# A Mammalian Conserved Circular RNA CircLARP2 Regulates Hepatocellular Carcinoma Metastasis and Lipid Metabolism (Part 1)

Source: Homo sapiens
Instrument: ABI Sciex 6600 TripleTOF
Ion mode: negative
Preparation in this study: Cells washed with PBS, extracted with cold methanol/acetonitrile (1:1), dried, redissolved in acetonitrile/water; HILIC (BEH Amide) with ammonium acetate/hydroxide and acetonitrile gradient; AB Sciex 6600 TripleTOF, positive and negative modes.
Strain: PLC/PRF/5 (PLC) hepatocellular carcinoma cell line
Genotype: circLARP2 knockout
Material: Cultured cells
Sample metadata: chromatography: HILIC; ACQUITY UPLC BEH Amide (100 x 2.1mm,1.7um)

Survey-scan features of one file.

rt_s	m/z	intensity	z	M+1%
772	665.539	1.1e6	1	45
772	954.645	7.3e5	1	57
772	1161.803	4.3e5	1	56
772	870.623	3.8e5	-	-
772	864.652	2.5e5	1	55
772	1029.609	2.3e5	1	51
772	848.581	2.1e5	-	-
772	1035.626	1.7e5	-	-
772	996.617	1.5e5	-	-
772	676.591	1.4e5	-	-
772	1275.795	1.4e5	-	-
772	762.568	1.3e5	-	-
772	889.622	1.2e5	-	-
772	797.554	1.0e5	-	-
772	717.531	9.7e4	-	-
773	1192.798	6.0e5	1	70
773	796.590	4.8e5	1	58
773	980.662	3.5e5	1	58
773	1163.753	2.7e5	1	78
773	1085.720	2.5e5	-	-
773	766.579	2.3e5	1	57
773	1478.218	1.5e5	1	91
773	1146.792	9.9e4	-	-
773	1016.616	9.7e4	-	-
774	806.633	4.4e5	-	-
774	852.653	1.9e5	1	63
774	951.682	1.7e5	-	-
774	1022.632	1.6e5	-	-
774	842.632	1.3e5	-	-
774	858.208	1.2e5	-	-
774	789.551	1.0e5	1	58
774	810.463	9.2e4	-	-
775	757.597	1.0e6	1	24
775	626.575	4.5e5	1	32
775	890.699	3.3e5	1	54
775	810.604	1.6e5	1	65
775	876.628	9.2e4	-	-
776	915.634	3.7e5	1	61
776	596.565	3.4e5	1	47
776	983.622	1.7e5	-	-
776	1009.626	1.6e5	1	70
776	788.585	1.5e5	-	-
776	1039.646	1.0e5	-	-
776	909.643	9.9e4	-	-
777	769.626	9.7e5	1	46
777	1061.642	4.6e5	1	57
777	849.651	4.4e5	-	-
777	1055.625	4.2e5	1	55
777	1738.346	3.5e5	1	118
777	824.581	2.7e5	1	52
777	942.649	2.6e5	-	-
777	1123.613	2.2e5	1	61
777	842.674	1.6e5	1	80
777	1002.602	1.5e5	1	76
777	806.587	1.1e5	-	-
778	971.661	2.3e5	1	68
778	783.610	1.8e5	-	-
778	876.675	1.3e5	-	-
778	766.542	1.1e5	-	-
779	1234.770	4.8e5	1	67
779	1198.809	4.5e5	1	71
779	1120.777	3.7e5	1	74
779	810.566	2.2e5	1	55
779	1129.629	1.6e5	1	53
779	1499.929	1.4e5	-	-
779	817.619	1.2e5	-	-
779	718.575	1.1e5	1	50
779	1023.637	1.0e5	-	-
780	918.664	7.5e5	1	64
780	882.664	2.2e5	-	-
780	824.666	2.0e5	1	45
780	908.680	2.0e5	1	47
780	1189.771	1.7e5	1	59
780	316.949	1.6e5	-	-
780	890.553	1.2e5	-	-
781	696.618	8.6e5	1	49
781	678.607	8.3e5	1	47
781	1086.732	5.1e5	1	66
781	746.572	4.7e5	1	57
781	248.961	3.0e5	-	-
781	650.612	2.5e5	1	33
781	908.564	2.3e5	1	41
781	743.612	1.4e5	-	-
781	1154.720	1.3e5	-	-
781	872.571	1.2e5	1	42
781	1008.717	1.1e5	1	56
781	814.560	1.1e5	-	-
781	1585.270	1.0e5	-	-
782	972.739	8.4e5	1	55
782	840.577	7.9e5	1	49
782	732.579	6.5e5	1	50
782	708.618	3.6e5	1	49
782	746.497	1.8e5	-	-
782	1562.934	1.7e5	1	86
782	703.603	1.5e5	1	59
782	378.920	1.4e5	-	-
782	934.581	1.2e5	1	55
782	686.589	1.1e5	-	-
782	226.966	1.0e5	-	-
783	652.591	3.6e5	-	-
